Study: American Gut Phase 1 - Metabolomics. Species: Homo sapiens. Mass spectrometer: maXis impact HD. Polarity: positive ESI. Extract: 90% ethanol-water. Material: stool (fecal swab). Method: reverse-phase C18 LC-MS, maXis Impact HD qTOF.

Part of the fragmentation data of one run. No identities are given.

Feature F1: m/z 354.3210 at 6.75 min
81.0274 10; 113.0796 13; 131.0864 16; 146.1078 14; 147.1144 9; 313.2891 31; 331.3045 100; 332.3062 30; 333.3159 12; 354.3199 21

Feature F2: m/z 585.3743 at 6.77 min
99.1133 7; 177.1086 11; 221.1354 7; 462.2895 7; 558.0211 9; 582.3334 49; 582.8890 25; 583.3504 13; 583.3915 16; 585.3658 100

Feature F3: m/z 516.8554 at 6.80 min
87.0437 32; 89.0585 84; 133.0868 98; 166.0890 68; 177.1127 87; 210.1173 30; 417.2428 70; 508.3454 100; 508.8481 45; 516.8604 45

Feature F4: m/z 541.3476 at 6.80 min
89.0571 8; 122.0592 4; 133.0873 13; 144.0765 4; 166.0903 7; 530.3602 10; 530.8606 11; 538.8707 6; 539.3677 4; 541.3470 100

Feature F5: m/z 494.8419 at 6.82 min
85.0999 26; 89.0588 100; 133.0849 81; 177.1131 59; 210.1151 27; 254.1410 28; 375.2497 29; 395.2264 30; 486.3331 81; 486.8358 26

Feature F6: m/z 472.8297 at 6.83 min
89.0579 77; 133.0853 100; 177.1116 31; 188.1043 33; 210.1172 19; 232.1301 31; 373.2132 37; 373.7100 19; 464.3151 40; 464.8217 38

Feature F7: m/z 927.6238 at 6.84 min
175.0945 2; 685.3734 2; 865.4448 2; 866.4533 3; 923.6686 7; 924.5082 3; 924.6716 4; 925.4811 15; 925.6620 2; 927.6246 100

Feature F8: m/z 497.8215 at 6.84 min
89.0581 24; 133.0843 14; 144.0736 10; 177.1126 13; 395.2303 10; 435.2700 15; 486.8364 13; 495.2944 48; 496.2950 29; 497.8231 100

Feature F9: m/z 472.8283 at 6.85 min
89.0577 85; 133.0838 100; 166.0896 38; 177.1132 48; 188.1027 44; 210.1138 77; 373.2175 63; 373.7212 53; 464.3150 49; 464.8216 45

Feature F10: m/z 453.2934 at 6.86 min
85.1009 3; 89.0579 15; 133.0854 9; 144.0767 3; 166.0903 3; 177.1106 5; 254.1395 4; 351.2018 4; 442.2992 5; 453.2941 100

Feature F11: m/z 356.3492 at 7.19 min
77.0038 13; 129.0800 7; 135.1113 7; 303.3017 10; 313.2931 9; 331.3052 27; 332.3083 16; 338.3404 100; 349.3109 7; 354.3312 7

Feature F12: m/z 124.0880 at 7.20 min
123.0894 24; 124.0322 11; 124.0861 100; 124.1183 5

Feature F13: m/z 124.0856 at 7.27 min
91.6932 3; 124.0848 100

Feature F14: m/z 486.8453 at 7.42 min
89.0589 100; 133.0844 71; 144.0754 52; 166.0906 60; 199.1237 62; 232.1279 45; 254.1415 48; 373.2140 78; 373.7173 41; 478.3347 71

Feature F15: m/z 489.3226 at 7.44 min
85.0994 6; 89.0612 4; 133.0880 4; 188.1014 7; 225.1098 9; 254.1366 5; 373.2134 10; 373.7192 7; 478.3265 6; 489.3225 100

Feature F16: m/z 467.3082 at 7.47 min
89.0594 4; 90.0599 3; 117.0903 5; 133.0845 3; 157.1227 3; 188.0992 3; 210.0799 3; 315.2241 3; 351.1953 4; 467.3070 100

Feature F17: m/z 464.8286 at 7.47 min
89.0575 73; 95.0401 45; 98.9837 67; 188.1077 61; 241.1362 56; 324.9679 43; 351.2036 100; 445.3498 48; 454.8352 46; 456.8322 71

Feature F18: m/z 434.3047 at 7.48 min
89.0561 10; 98.9830 100; 99.0780 10; 122.0659 10; 144.0776 23; 188.1032 13; 195.0714 11; 318.6972 20; 377.2655 21; 434.3107 9

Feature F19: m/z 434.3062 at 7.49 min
83.0841 6; 89.0599 22; 98.9592 7; 98.9829 100; 144.0741 8; 160.8177 7; 166.0899 7; 177.1090 10; 227.1756 7; 377.2531 10

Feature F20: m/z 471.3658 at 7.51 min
111.1171 5; 123.0464 5; 181.0997 6; 205.0958 7; 316.2253 5; 317.2594 6; 364.2733 6; 468.4286 5; 469.3242 5; 471.3630 100

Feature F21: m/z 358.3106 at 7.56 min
117.0523 8; 145.1004 7; 149.1353 13; 215.1409 7; 229.1922 7; 231.1367 7; 317.0262 8; 320.8874 8; 333.3086 12; 358.3113 100

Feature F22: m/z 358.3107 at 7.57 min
99.1140 4; 105.0685 6; 135.1163 7; 149.1392 4; 177.1622 6; 290.1112 5; 333.3055 7; 354.3536 4; 356.3138 6; 358.3104 100

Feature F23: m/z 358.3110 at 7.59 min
81.0707 15; 83.0814 11; 111.0422 9; 124.1193 9; 135.1148 8; 175.1462 12; 231.2010 15; 306.0710 10; 340.3459 9; 358.3100 100

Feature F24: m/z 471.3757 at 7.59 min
137.0097 33; 155.0627 39; 167.1745 44; 173.1286 34; 188.0345 35; 207.0963 32; 229.0023 35; 303.1375 30; 469.2877 54; 469.3173 100

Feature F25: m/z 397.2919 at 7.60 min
158.0942 3; 297.2929 5; 352.3540 8; 358.3162 4; 397.2942 100

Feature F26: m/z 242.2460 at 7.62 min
83.0828 15; 85.0996 45; 99.1149 15; 162.9151 17; 210.9049 12; 242.2454 100

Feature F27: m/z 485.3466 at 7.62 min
101.0952 6; 133.0874 12; 277.2401 9; 325.1119 6; 336.3513 5; 397.3802 4; 419.3342 4; 425.8304 8; 428.3492 5; 485.3455 100

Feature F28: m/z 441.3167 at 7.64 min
87.0460 9; 188.1342 9; 210.1654 8; 268.1396 6; 323.2368 8; 383.3068 10; 424.4107 7; 439.3069 11; 439.3782 8; 441.3176 100

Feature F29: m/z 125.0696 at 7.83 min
83.0585 94; 123.0536 100

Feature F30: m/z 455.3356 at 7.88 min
111.1128 4; 166.9450 4; 169.0766 4; 187.0362 6; 194.0284 5; 223.0647 5; 297.0641 6; 366.7033 4; 395.3016 4; 455.3354 100

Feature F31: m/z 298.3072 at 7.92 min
81.0317 6; 115.0509 7; 122.0870 6; 157.0825 7; 237.2193 5; 239.2376 7; 255.2379 5; 256.2663 18; 296.2959 10; 298.3095 100

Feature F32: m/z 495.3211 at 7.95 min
87.0415 12; 89.0598 15; 95.0881 19; 98.9847 29; 167.0654 13; 252.2709 15; 311.3005 37; 478.4109 20; 480.4389 30; 495.3260 100

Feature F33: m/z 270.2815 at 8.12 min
84.0805 4; 99.1139 4; 109.0992 7; 171.1568 9; 185.7974 4; 188.1144 4; 254.8710 4; 270.2806 100

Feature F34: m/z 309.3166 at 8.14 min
83.0851 17; 95.0819 15; 124.1220 5; 152.1404 8; 191.2023 11; 211.2454 6; 219.0313 6; 223.1045 11; 239.2483 11; 309.3186 100

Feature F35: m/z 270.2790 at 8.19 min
97.0900 3; 110.9748 3; 132.9498 6; 152.0052 3; 195.1542 4; 256.1674 4; 270.2821 100

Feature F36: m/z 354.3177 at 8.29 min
75.0276 20; 77.0019 19; 95.0171 21; 269.1944 15; 313.2873 20; 314.2930 23; 331.2973 100; 332.3087 20; 349.3090 21; 354.3192 54

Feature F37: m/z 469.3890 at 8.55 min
162.9630 6; 177.1066 6; 250.2533 6; 352.8049 8; 367.7068 6; 466.4946 18; 466.5189 14; 467.4922 15; 467.5612 8; 469.3856 100

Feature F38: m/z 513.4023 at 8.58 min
79.0543 83; 89.0575 83; 123.0287 70; 141.0614 72; 175.1340 100; 199.2133 72; 203.1297 72; 231.2160 77; 256.2635 85; 291.7647 85

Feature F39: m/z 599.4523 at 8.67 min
81.0305 13; 87.0424 4; 116.1173 3; 173.1529 7; 214.1589 4; 290.2478 4; 313.1975 4; 393.9756 4; 596.4411 4; 599.4478 100

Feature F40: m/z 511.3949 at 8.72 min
169.0317 5; 230.0198 6; 235.1535 6; 272.2671 7; 329.2830 7; 454.4188 5; 497.2934 6; 508.5508 14; 509.3757 9; 511.4017 100

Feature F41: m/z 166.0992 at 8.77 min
84.0405 9; 124.0870 28; 125.0740 10; 150.0646 6; 166.0970 100

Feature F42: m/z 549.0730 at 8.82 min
117.0902 73; 118.0963 19; 175.1350 100; 204.1525 17; 233.1721 27; 234.1754 16; 268.9983 15; 282.2804 23; 291.2348 14; 546.3766 15

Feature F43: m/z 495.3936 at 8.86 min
83.0863 2; 98.9827 100; 116.9951 7; 267.1291 3; 267.1734 15; 268.1784 2; 285.1799 3; 435.3595 16; 436.3630 7; 457.3456 5

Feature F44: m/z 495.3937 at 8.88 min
98.9833 100; 116.9954 7; 149.1300 2; 267.1756 24; 283.2683 5; 285.1798 3; 429.0320 3; 435.3609 26; 436.3625 10; 457.3336 5

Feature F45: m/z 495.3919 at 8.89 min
98.9834 100; 116.9946 6; 175.1515 3; 267.1732 21; 435.3566 17; 436.3591 8; 437.3650 5; 457.3369 16; 493.2345 4; 493.3930 5

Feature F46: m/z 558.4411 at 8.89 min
81.0302 9; 84.0430 11; 99.0807 8; 117.0928 16; 124.0857 100; 125.0776 8; 175.1316 7; 186.1270 18; 215.1448 8; 233.1756 7

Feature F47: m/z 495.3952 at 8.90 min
85.0995 2; 98.9832 100; 116.9930 8; 187.0326 3; 267.1729 22; 268.1814 4; 435.3603 24; 436.3627 5; 453.3298 2; 457.3412 9

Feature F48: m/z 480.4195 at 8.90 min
85.0881 5; 95.0847 4; 98.9826 100; 116.9916 7; 264.2691 7; 267.1699 15; 268.1722 6; 435.3627 8; 436.3590 19; 477.2859 8

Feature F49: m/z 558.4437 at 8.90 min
81.0298 10; 98.9842 8; 117.0915 14; 123.0903 7; 124.0865 100; 125.0834 16; 126.0659 14; 175.1283 7; 186.1227 14; 555.4276 9

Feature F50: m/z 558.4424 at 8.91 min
84.0470 6; 98.9842 10; 117.0909 15; 124.0854 100; 125.0867 7; 126.0650 17; 175.1336 18; 186.1242 11; 233.1731 13; 542.4301 7

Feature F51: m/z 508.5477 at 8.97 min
101.0548 6; 116.1005 6; 123.1153 7; 126.0637 5; 135.1157 5; 140.0714 5; 215.1635 5; 285.2943 6; 464.3743 9; 508.5482 100

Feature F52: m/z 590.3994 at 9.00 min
77.0041 9; 101.0954 15; 154.1198 11; 310.3079 26; 363.9139 10; 384.2512 10; 515.8501 10; 572.4339 10; 587.5515 15; 590.4018 100

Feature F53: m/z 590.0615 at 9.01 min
103.0751 36; 110.0634 17; 117.0880 23; 310.3113 33; 391.9690 18; 415.2859 17; 467.8168 18; 559.3134 21; 587.3217 21; 590.0642 100

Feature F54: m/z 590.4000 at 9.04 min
117.0886 10; 244.1751 10; 310.3134 9; 313.1959 9; 327.3322 10; 556.4391 9; 587.5490 9; 588.4114 11; 588.5452 9; 590.4036 100

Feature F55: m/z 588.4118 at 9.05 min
117.0863 48; 175.1379 52; 215.1413 67; 221.1169 32; 228.8164 38; 406.4077 32; 429.2886 61; 489.3277 37; 558.0151 81; 586.0546 100

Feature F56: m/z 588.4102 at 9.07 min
153.1160 32; 215.1447 51; 278.2192 37; 306.2184 55; 527.4919 35; 558.0129 76; 574.6157 39; 585.4694 95; 586.0495 100; 586.7911 33

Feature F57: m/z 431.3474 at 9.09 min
80.9746 3; 98.9832 100; 116.9948 5; 167.0704 11; 175.0707 3; 267.1723 6; 413.3572 2; 429.2875 7; 431.3526 29

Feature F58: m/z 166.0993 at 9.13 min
83.0618 7; 84.0433 14; 122.0696 5; 123.0606 4; 123.0888 4; 124.0421 4; 124.0859 87; 125.0856 17; 148.0887 7; 166.0977 100

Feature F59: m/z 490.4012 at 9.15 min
98.9826 6; 151.0747 36; 152.0752 6; 224.1035 7; 225.1113 29; 226.1150 8; 266.1500 6; 487.3568 15; 488.3651 6; 490.4013 100

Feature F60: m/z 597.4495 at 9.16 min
117.0894 68; 166.0990 29; 169.0988 17; 175.1299 37; 186.1257 17; 215.0778 16; 233.1744 36; 429.2812 29; 438.2899 15; 597.4523 100

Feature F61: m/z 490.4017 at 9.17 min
98.9842 8; 150.0668 7; 151.0736 25; 191.1063 6; 224.1005 6; 225.1109 26; 226.1174 5; 265.1446 5; 487.3213 5; 490.4007 100

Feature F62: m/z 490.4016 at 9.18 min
150.0677 9; 151.0738 37; 152.0834 4; 187.0392 7; 224.1048 7; 225.1100 37; 416.3658 4; 487.3092 4; 487.3575 6; 490.4017 100

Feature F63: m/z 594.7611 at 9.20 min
81.0303 39; 108.0828 20; 117.0902 100; 146.1132 21; 166.1013 27; 175.1309 44; 186.1245 28; 215.1467 29; 310.3057 57; 327.3376 20

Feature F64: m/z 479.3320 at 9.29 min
98.9832 100; 151.0710 3; 193.0879 4; 210.1930 5; 267.1711 11; 326.8267 4; 431.3505 28; 432.3580 12; 435.3600 12; 436.3708 6

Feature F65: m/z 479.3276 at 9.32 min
98.9836 100; 116.9952 13; 210.1774 8; 267.1679 12; 311.1376 14; 315.1026 5; 431.3538 18; 435.3530 13; 436.3637 7; 479.3250 36

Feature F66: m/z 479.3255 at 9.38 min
98.9837 100; 124.9374 5; 142.9378 6; 267.1699 23; 268.1776 5; 315.8067 5; 422.1963 5; 431.3525 7; 435.3516 8; 479.3208 60

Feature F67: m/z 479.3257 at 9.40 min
98.9829 100; 116.9942 5; 167.0754 3; 267.1734 25; 322.9277 5; 421.1758 3; 435.3597 12; 436.3680 6; 459.2792 3; 479.3204 56

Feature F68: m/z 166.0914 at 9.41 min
83.0609 3; 124.0855 100; 125.0700 3; 125.0893 6; 125.1113 5; 144.8530 5

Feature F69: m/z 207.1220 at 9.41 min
83.0520 14; 124.0872 12; 148.0852 38; 164.1174 7; 165.1128 33; 166.0807 12; 166.1117 13; 179.1177 9; 190.1271 12; 207.1247 100

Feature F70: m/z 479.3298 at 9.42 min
98.9832 100; 116.9902 6; 267.1261 4; 267.1667 6; 342.4202 4; 431.3545 4; 435.3573 13; 437.3574 4; 465.3806 4; 479.3242 73

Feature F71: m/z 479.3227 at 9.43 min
98.9828 88; 116.9931 9; 124.9354 7; 267.1724 24; 268.1889 11; 311.1328 9; 337.9993 7; 432.3578 11; 435.3614 6; 479.3224 100

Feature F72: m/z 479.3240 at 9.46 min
98.9830 89; 116.9954 11; 124.9355 10; 267.1704 14; 327.1996 5; 431.3460 5; 433.3626 4; 435.3547 15; 436.3658 6; 479.3235 100

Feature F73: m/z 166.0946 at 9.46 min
83.0624 3; 84.0436 2; 85.0407 3; 106.9113 3; 123.0900 3; 124.0862 70; 125.0858 9; 138.0932 3; 149.0933 2; 166.0958 100

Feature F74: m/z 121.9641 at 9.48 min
79.0522 6; 118.0826 5; 121.9655 100

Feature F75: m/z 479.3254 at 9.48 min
98.9837 75; 116.9951 15; 125.1404 6; 267.1701 6; 268.1831 6; 432.3413 6; 435.3590 6; 436.3690 9; 476.3119 6; 479.3235 100

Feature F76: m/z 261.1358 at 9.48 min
124.0874 57; 129.0690 72; 190.0996 100; 217.0963 60; 219.1347 50; 243.1314 50; 245.1610 50

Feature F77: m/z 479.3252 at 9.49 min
98.9828 57; 116.9924 10; 224.9968 3; 267.1741 11; 311.1348 8; 312.1364 6; 431.3384 4; 435.3674 12; 437.3790 4; 479.3243 100

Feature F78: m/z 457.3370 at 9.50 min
98.0313 6; 154.8320 7; 162.9041 4; 250.0275 4; 289.1489 4; 454.3304 5; 455.1940 4; 455.2658 4; 455.3375 8; 457.3390 100

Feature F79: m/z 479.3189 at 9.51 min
98.9829 53; 140.0457 4; 267.1762 11; 311.1344 5; 332.9697 4; 413.2378 3; 432.3587 7; 435.3592 14; 436.3693 4; 479.3242 100

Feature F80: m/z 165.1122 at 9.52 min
82.0650 6; 83.0593 9; 122.0944 5; 124.0634 10; 124.0857 100; 125.0824 7; 147.0878 6; 148.0882 23; 148.1623 8; 165.1134 83

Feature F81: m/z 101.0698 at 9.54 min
100.0751 16; 101.0706 100

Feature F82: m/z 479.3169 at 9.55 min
98.9834 100; 116.9946 21; 256.2649 14; 267.1837 27; 284.2998 10; 311.1374 26; 315.9644 10; 431.3454 13; 459.2973 13; 476.3149 14

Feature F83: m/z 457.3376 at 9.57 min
135.0761 2; 227.0838 3; 262.8415 2; 281.1297 4; 289.1328 4; 411.2677 3; 412.2597 3; 448.2119 3; 455.3364 7; 457.3405 100

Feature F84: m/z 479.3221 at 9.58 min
98.9830 53; 124.9440 5; 256.2608 5; 267.1707 8; 311.1302 9; 431.3517 7; 435.3653 9; 443.3338 4; 476.3733 5; 479.3234 100

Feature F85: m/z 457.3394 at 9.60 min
119.0854 4; 187.0275 4; 201.1737 4; 289.1559 7; 323.1525 5; 330.1664 5; 365.0821 4; 391.1590 4; 405.8312 4; 457.3418 100

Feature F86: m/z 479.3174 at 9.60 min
85.0267 5; 98.9837 55; 115.0768 5; 116.9952 6; 267.1744 12; 311.3022 6; 337.1642 6; 435.3510 10; 477.3056 5; 479.3245 100

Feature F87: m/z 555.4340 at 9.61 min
87.0433 17; 98.9828 10; 121.1016 11; 175.1289 9; 359.0376 9; 493.2576 11; 553.3223 14; 553.5566 13; 553.8459 9; 555.4391 100

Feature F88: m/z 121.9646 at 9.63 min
103.0916 5; 121.9667 100

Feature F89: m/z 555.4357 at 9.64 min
98.9848 5; 101.0971 4; 124.0857 10; 145.0882 4; 285.7564 5; 473.3727 5; 553.2768 5; 553.3466 7; 553.8334 4; 555.4348 100

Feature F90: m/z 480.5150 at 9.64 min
98.9865 8; 173.1204 4; 228.2303 5; 251.1870 5; 256.2658 6; 265.2752 6; 347.1097 6; 387.8308 5; 471.7858 12; 480.5169 100

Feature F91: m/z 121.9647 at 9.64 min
94.0641 7; 121.9658 100

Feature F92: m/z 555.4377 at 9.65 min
124.0868 4; 129.1000 6; 177.1134 5; 253.0310 5; 279.9672 4; 400.3914 5; 553.2985 8; 553.3431 12; 553.8665 5; 555.4375 100

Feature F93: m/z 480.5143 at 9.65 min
98.9840 20; 106.9470 4; 124.9395 4; 258.2682 7; 270.0822 4; 312.1366 4; 435.3592 7; 478.2386 4; 478.4600 5; 480.5168 100

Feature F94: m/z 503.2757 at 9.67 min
184.8945 35; 217.0923 33; 261.2280 33; 335.1682 32; 399.2443 51; 457.2726 45; 458.2713 46; 482.9540 34; 501.3434 53; 501.3730 100

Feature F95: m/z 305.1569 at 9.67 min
80.9462 17; 91.0553 8; 160.0986 5; 170.0340 9; 212.2301 6; 213.1117 7; 233.0980 4; 258.0155 5; 303.1415 12; 305.1565 100

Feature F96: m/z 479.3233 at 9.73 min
98.9827 20; 116.9955 3; 124.9351 6; 308.2812 3; 311.1329 4; 312.1541 4; 313.2791 3; 409.9959 3; 435.3573 4; 479.3205 100

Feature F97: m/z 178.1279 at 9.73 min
107.0489 14; 119.0474 100; 119.0820 15; 121.0640 12; 123.0779 19; 137.0960 13; 151.1245 19

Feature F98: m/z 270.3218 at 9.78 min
85.1011 100; 135.0038 68; 184.8875 78; 189.0851 70; 189.1080 43; 212.0972 65; 230.1389 62; 233.0216 81; 245.0393 59; 254.2379 86

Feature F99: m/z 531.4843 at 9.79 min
101.0690 19; 203.1277 9; 250.2603 10; 251.2724 7; 299.2368 7; 363.9336 7; 462.9958 7; 488.3759 7; 529.3733 13; 531.4862 100

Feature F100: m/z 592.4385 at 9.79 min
173.1341 11; 189.1301 12; 192.0210 11; 314.7517 11; 383.9669 11; 589.3748 24; 590.0702 13; 590.3583 16; 590.4637 17; 592.4399 100

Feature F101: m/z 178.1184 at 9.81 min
96.0783 45; 119.0501 75; 122.0593 40; 136.0884 100

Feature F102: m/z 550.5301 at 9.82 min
89.0650 13; 264.2664 66; 473.2413 13; 479.3266 100; 480.2956 21; 480.3223 34; 514.4962 13; 532.4991 54; 533.5081 29; 547.3088 42

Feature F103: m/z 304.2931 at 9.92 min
91.0531 90; 104.0095 60; 107.9650 42; 148.0128 69; 190.0178 100; 211.0403 38; 212.2251 46; 264.1386 56; 284.2818 52; 302.2653 44

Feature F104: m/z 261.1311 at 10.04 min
90.9746 12; 126.0274 3; 134.9971 5; 145.0788 3; 177.0878 4; 233.1012 3; 259.1175 3; 261.1295 100

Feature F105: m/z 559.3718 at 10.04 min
124.0862 87; 151.0320 62; 203.1289 71; 205.9534 56; 259.1268 56; 295.8933 54; 457.2611 71; 469.3179 83; 515.3200 89; 557.3885 100

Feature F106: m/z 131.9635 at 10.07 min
86.0954 18; 103.9524 5; 121.8727 4; 121.9665 100

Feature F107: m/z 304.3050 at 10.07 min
87.9817 77; 91.0542 100; 217.9247 32; 302.2921 38

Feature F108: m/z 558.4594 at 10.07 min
163.0768 11; 174.0888 9; 201.0955 11; 223.0457 9; 264.9630 10; 311.2865 11; 389.0803 15; 515.3187 18; 551.4763 10; 558.4510 100

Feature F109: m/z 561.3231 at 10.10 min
124.0901 10; 126.0664 16; 168.0358 10; 448.8728 10; 558.4517 48; 559.3232 21; 559.3834 57; 559.4525 29; 559.5239 21; 561.3270 100

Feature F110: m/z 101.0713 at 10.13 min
100.0747 11; 101.0701 100

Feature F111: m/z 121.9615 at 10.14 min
80.9389 3; 121.9645 100

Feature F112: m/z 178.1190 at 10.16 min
91.0518 6; 96.0811 7; 121.0829 8; 122.0845 5; 178.1217 100

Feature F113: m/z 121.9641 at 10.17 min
121.9659 100; 122.0732 3

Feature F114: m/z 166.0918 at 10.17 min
83.0558 8; 84.0436 5; 107.0095 6; 124.0859 100; 125.0704 8; 125.0840 10; 125.1074 4; 148.0863 3

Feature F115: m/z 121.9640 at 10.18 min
77.2634 3; 121.9646 100

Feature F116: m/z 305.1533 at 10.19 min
91.0553 16; 151.0137 7; 168.0389 8; 170.0241 6; 211.0974 8; 212.2378 7; 216.0970 6; 294.8053 6; 303.1381 30; 305.1551 100

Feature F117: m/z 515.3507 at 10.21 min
89.0576 9; 99.1163 10; 228.2044 9; 230.9806 10; 244.0788 10; 309.0955 12; 316.1989 12; 479.3184 14; 513.3373 16; 515.3561 100

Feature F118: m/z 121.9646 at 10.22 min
86.2096 3; 121.9652 100
